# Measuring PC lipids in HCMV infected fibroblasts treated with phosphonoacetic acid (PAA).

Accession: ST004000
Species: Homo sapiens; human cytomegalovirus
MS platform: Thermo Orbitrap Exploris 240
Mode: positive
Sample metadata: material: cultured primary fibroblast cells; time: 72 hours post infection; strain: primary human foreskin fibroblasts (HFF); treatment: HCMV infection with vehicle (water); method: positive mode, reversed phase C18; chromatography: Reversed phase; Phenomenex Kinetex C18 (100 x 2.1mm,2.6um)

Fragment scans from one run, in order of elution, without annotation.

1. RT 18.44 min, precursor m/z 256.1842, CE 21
256.1841 | 999; 194.0093 | 37; 125.1073 | 6

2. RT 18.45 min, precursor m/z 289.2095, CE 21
88.1121 | 999; 105.9817 | 98; 285.7480 | 94; 117.0711 | 92; 246.9791 | 90; 255.2987 | 89; 148.0035 | 89; 197.1856 | 89; 51.9550 | 85; 274.7985 | 83

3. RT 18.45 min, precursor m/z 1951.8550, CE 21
225.0112 | 999; 230.1576 | 938; 185.4830 | 931

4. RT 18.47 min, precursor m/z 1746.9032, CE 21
624.4006 | 999; 946.8337 | 946; 1161.2263 | 861; 1090.3385 | 822; 923.5328 | 779

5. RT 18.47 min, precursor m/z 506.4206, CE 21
102.1276 | 999; 116.1070 | 506; 127.9646 | 376; 498.0493 | 372; 414.8936 | 372; 168.0770 | 353; 59.9899 | 326

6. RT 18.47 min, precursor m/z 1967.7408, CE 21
995.1593 | 999; 216.0793 | 944; 371.8576 | 892; 266.1020 | 866; 170.4809 | 801; 173.9715 | 796; 187.1845 | 796; 572.4025 | 767; 173.8561 | 741; 226.4651 | 741

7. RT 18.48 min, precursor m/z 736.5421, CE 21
736.5417 | 999; 607.3914 | 195; 663.4538 | 144; 551.3276 | 85; 495.2628 | 59; 296.3610 | 35; 123.1526 | 31; 264.8998 | 31; 84.8848 | 30; 288.8268 | 29; 155.0928 | 29; 125.1158 | 29

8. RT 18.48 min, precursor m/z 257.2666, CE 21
257.2669 | 999; 195.0127 | 29; 61.0376 | 10; 194.0092 | 10; 196.7765 | 10; 71.0209 | 9; 181.9910 | 9; 134.0368 | 9; 174.1070 | 9; 186.1784 | 8; 110.9478 | 8

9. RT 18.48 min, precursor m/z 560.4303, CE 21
170.1541 | 999; 546.5875 | 681; 158.9641 | 674; 290.8490 | 570; 461.0940 | 551; 95.9002 | 549; 80.0755 | 541; 452.9175 | 503; 140.1055 | 493; 381.6670 | 484

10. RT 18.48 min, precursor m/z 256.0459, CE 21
256.0461 | 999; 194.0092 | 552; 125.1073 | 76

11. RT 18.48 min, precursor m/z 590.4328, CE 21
102.1277 | 999; 590.4300 | 235; 353.7018 | 208; 152.1203 | 189; 332.9607 | 155; 275.7520 | 147; 187.1322 | 147; 110.0906 | 142; 308.9327 | 140; 189.0980 | 139; 104.0086 | 134

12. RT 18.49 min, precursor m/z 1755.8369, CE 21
684.0336 | 999; 415.8178 | 931; 290.7475 | 888; 778.8813 | 886; 518.6400 | 863; 170.4738 | 854; 173.8134 | 750

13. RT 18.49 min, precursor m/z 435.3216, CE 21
435.3255 | 999; 428.9444 | 450; 354.2399 | 413; 340.7944 | 402; 397.2238 | 387; 76.9460 | 338

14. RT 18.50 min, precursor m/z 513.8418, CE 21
471.7975 | 999; 73.0603 | 671; 185.9363 | 575; 81.0244 | 541; 391.1193 | 485; 211.1805 | 450

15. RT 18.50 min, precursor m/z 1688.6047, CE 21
1245.2676 | 999; 380.9751 | 952; 447.4288 | 849; 151.6710 | 815; 438.8507 | 734; 250.8771 | 728; 425.7673 | 720

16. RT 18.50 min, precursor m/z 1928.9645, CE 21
663.3506 | 999; 1907.8917 | 978; 175.2737 | 915; 1275.0072 | 901; 459.3434 | 845; 186.9950 | 814; 486.1548 | 801

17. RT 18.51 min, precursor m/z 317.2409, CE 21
102.1277 | 999; 312.3573 | 90

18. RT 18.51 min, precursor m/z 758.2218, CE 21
758.2213 | 999; 299.0618 | 263; 359.0283 | 170; 503.1087 | 132; 429.0880 | 125; 415.0358 | 108; 281.0513 | 103; 355.0692 | 99; 221.0842 | 81; 149.0446 | 77; 341.0182 | 75; 239.0951 | 62; 225.0429 | 53; 623.1500 | 30; 128.1120 | 28; 228.9282 | 28

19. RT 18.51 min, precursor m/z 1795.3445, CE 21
1027.5596 | 999; 818.1604 | 879; 775.4376 | 879; 1666.4641 | 867; 1725.9189 | 821; 222.9160 | 771; 154.2364 | 763; 283.8748 | 751; 435.6332 | 697; 172.6488 | 677

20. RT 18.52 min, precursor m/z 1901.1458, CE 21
356.1873 | 999; 612.3201 | 987; 333.2662 | 983; 208.5397 | 953; 1481.8899 | 938; 1281.9849 | 934; 256.5984 | 930; 381.6232 | 905; 176.4333 | 905; 256.3270 | 842

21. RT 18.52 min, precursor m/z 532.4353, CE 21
142.1225 | 999; 312.8861 | 227; 295.8633 | 221; 342.8613 | 213; 317.7011 | 203

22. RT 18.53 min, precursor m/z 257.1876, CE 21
257.1875 | 999; 195.0125 | 36; 196.0053 | 10; 221.7596 | 9; 194.0090 | 8; 165.9032 | 7; 86.0981 | 7

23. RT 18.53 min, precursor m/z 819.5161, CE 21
156.1748 | 999; 470.0284 | 613; 586.6600 | 608; 380.7735 | 542; 690.3113 | 499; 97.8954 | 478; 697.3879 | 469; 703.0832 | 458

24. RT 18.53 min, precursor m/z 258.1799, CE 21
258.1786 | 999; 196.0052 | 147; 137.9205 | 40; 231.2893 | 38; 85.0026 | 38

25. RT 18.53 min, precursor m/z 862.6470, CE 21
200.2010 | 999; 862.6452 | 217; 533.8566 | 184; 479.8931 | 167; 435.8750 | 166; 203.8842 | 166

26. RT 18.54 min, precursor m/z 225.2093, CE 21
102.1277 | 999; 100.1120 | 737; 88.1123 | 90

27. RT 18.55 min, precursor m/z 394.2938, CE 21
209.1178 | 999; 150.0264 | 567; 160.9549 | 394; 394.2973 | 375; 252.1338 | 349; 244.2498 | 332; 202.1653 | 332; 72.0772 | 324

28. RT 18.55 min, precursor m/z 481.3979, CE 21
422.8396 | 999; 363.7898 | 987; 283.1749 | 656; 381.8006 | 444; 318.7921 | 210; 177.1114 | 131; 298.0157 | 125; 281.7335 | 121; 100.9998 | 117; 122.9708 | 116; 415.4146 | 110; 134.9461 | 101

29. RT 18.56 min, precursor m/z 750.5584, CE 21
88.1120 | 999; 750.5581 | 540; 607.3911 | 12

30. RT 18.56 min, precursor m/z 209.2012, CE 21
209.2010 | 999; 149.0233 | 39

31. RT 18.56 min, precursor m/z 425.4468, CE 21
68.9506 | 999; 177.9168 | 976; 252.3171 | 975; 56.0342 | 950

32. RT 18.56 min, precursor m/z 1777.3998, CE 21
1390.2462 | 999; 729.0630 | 863; 743.1425 | 859; 1292.9099 | 858; 176.1220 | 839; 246.5645 | 795; 314.1376 | 756; 307.1144 | 755; 227.7799 | 709

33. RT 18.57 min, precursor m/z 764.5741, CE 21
102.1277 | 999; 764.5739 | 392

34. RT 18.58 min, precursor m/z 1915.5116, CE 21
1670.1550 | 999; 1227.8712 | 961; 157.9761 | 914; 829.0980 | 884; 221.2994 | 856; 210.3854 | 791; 204.2569 | 764; 226.7619 | 745; 229.2648 | 742

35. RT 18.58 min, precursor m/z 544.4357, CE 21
227.0838 | 999; 167.9938 | 689; 290.3257 | 603; 204.2342 | 581; 199.1531 | 570

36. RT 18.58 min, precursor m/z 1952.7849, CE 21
1614.7662 | 999; 1830.1025 | 962; 299.3483 | 937; 1130.2019 | 896; 218.1793 | 870; 261.2300 | 842; 253.4226 | 840; 262.7575 | 827; 212.1977 | 824; 222.5152 | 780

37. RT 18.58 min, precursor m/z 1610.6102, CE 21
1551.1578 | 999; 182.7339 | 774; 193.2163 | 691; 323.1061 | 682; 154.8205 | 659

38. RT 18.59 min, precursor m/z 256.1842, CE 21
256.1841 | 999; 194.0092 | 38; 125.1073 | 8

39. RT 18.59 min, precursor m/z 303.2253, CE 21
102.1277 | 999; 88.1120 | 116; 68.9390 | 52

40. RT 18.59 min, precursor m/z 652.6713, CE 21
88.1120 | 999; 652.6718 | 216; 565.5682 | 98; 202.0897 | 75; 414.5027 | 69; 87.0267 | 64; 404.3643 | 62; 194.8115 | 60; 550.5431 | 58; 113.0193 | 56; 456.2985 | 55; 191.8995 | 54; 282.3102 | 54; 275.0067 | 54; 79.0215 | 53; 430.9128 | 50

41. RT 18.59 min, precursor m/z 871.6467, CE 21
209.2011 | 999; 107.0962 | 77; 124.0016 | 75; 571.1299 | 74; 391.4405 | 74; 218.0211 | 72; 562.1176 | 70; 273.3221 | 69

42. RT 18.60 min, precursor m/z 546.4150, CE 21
156.1381 | 999; 392.2625 | 386; 102.1280 | 370; 142.9900 | 290; 91.9383 | 279

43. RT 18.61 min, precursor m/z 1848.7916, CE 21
1249.9177 | 999; 381.0471 | 900; 460.8312 | 863; 277.5351 | 802; 356.9763 | 798; 224.7823 | 780; 413.8140 | 778; 170.5248 | 773; 169.9488 | 768; 325.3386 | 758; 300.0277 | 734; 440.7507 | 708

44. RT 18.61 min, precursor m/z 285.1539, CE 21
285.1537 | 999; 243.1071 | 846; 159.0134 | 529; 201.0600 | 462; 116.9662 | 461; 241.0918 | 305; 205.1140 | 121; 199.0443 | 118; 173.9849 | 117; 205.2414 | 114; 98.9240 | 108; 169.8970 | 106; 225.2287 | 103; 81.1144 | 100

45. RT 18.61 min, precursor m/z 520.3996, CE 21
102.1277 | 999; 178.0316 | 789; 77.1030 | 765; 384.1661 | 709; 381.9103 | 706; 84.1064 | 655; 150.1228 | 638

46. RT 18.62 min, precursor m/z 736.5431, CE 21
736.5424 | 999; 663.4532 | 120; 607.3917 | 88; 551.3275 | 68; 298.2357 | 29; 367.3429 | 28; 195.7866 | 27; 90.9147 | 27

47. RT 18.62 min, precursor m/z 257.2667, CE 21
257.2668 | 999; 195.0127 | 31; 196.0052 | 19; 194.0088 | 10; 200.0097 | 10

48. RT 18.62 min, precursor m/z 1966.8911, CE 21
1591.3390 | 999; 1273.0646 | 796; 1746.8102 | 787; 790.5666 | 726; 700.6918 | 725; 1891.6974 | 676; 972.4539 | 673; 647.9289 | 611; 629.8500 | 610

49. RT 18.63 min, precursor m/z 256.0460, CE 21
256.0460 | 999; 194.0093 | 656; 125.1072 | 108

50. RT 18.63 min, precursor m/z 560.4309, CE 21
170.1537 | 999; 158.9641 | 618; 219.8472 | 561; 64.9775 | 521; 292.2907 | 519; 84.0434 | 467; 301.0530 | 448; 446.7765 | 437; 63.9168 | 404

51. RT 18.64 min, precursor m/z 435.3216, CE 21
435.3247 | 999; 224.9742 | 279; 333.0564 | 274; 267.1170 | 248; 329.1711 | 215

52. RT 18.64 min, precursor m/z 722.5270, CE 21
722.5267 | 999; 663.4523 | 316; 607.3899 | 295; 551.3272 | 253; 495.2654 | 111; 438.4074 | 30; 141.0301 | 29; 91.1224 | 26; 129.0774 | 26

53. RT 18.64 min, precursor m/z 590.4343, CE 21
102.1277 | 999; 590.4359 | 182; 64.9045 | 131; 104.9513 | 126; 72.9013 | 123; 101.1108 | 111

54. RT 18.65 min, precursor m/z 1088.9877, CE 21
612.1907 | 999; 759.4056 | 956; 667.7500 | 896; 1024.4120 | 858

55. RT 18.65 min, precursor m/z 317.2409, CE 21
102.1277 | 999; 258.9659 | 70; 219.0257 | 64; 74.9285 | 59

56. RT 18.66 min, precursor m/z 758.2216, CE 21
758.2213 | 999; 299.0619 | 291; 359.0283 | 177; 281.0507 | 156; 355.0699 | 156; 415.0369 | 138; 429.0888 | 114; 503.1076 | 92; 149.0448 | 74; 239.0951 | 68; 221.0843 | 60; 341.0179 | 54; 345.7855 | 34; 295.1040 | 33; 322.6886 | 33; 192.8957 | 32; 597.6703 | 31; 480.5620 | 29; 139.0835 | 29; 121.9750 | 28

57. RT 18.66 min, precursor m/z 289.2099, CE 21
88.1121 | 999; 203.0856 | 596; 58.5621 | 131; 163.2798 | 123; 126.3970 | 114; 235.3415 | 112; 217.6157 | 110; 53.2242 | 109

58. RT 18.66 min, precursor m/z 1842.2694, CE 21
1231.3868 | 999; 811.6879 | 974; 1223.1239 | 965; 820.4594 | 949; 383.8105 | 886; 1842.2428 | 884; 584.4281 | 878; 259.1008 | 848; 195.8489 | 843; 625.0314 | 818; 1269.1594 | 815; 481.0494 | 810; 305.9289 | 806; 531.1716 | 799; 230.9578 | 785; 162.1738 | 779; 254.0779 | 776; 277.7850 | 754; 192.0126 | 719

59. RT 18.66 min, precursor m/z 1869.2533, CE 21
203.0854 | 999; 1281.6284 | 210; 322.8150 | 191; 229.9568 | 188; 200.6220 | 172; 261.0775 | 170; 566.1803 | 170; 161.2011 | 159; 198.1491 | 146

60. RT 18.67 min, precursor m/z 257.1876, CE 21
257.1875 | 999; 195.0127 | 34; 196.0049 | 10; 236.8300 | 9; 72.9271 | 9

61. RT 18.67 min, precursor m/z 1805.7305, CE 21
525.6550 | 999; 1190.1786 | 959; 532.5724 | 959; 1757.6150 | 941; 491.5103 | 923; 509.2442 | 906; 526.0070 | 876; 204.5917 | 862; 336.4166 | 821; 341.4052 | 818; 213.6132 | 804; 350.1190 | 787; 189.7660 | 768; 479.1227 | 767; 188.2870 | 757

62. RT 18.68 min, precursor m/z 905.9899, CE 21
355.0698 | 999; 360.0285 | 616; 429.0875 | 544; 543.2871 | 496; 142.0794 | 485; 265.7028 | 458; 291.3094 | 457; 136.0537 | 451; 139.8809 | 424

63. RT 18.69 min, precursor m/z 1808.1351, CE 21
1102.1013 | 999; 1747.3575 | 898; 1622.1694 | 879; 934.9262 | 872; 746.5967 | 830; 1739.8668 | 811; 227.7360 | 795; 470.3295 | 764; 382.1848 | 741; 236.7789 | 736; 620.0502 | 732; 470.8147 | 732; 176.1845 | 731; 285.5111 | 731; 289.8936 | 713; 475.1301 | 708; 313.4909 | 688
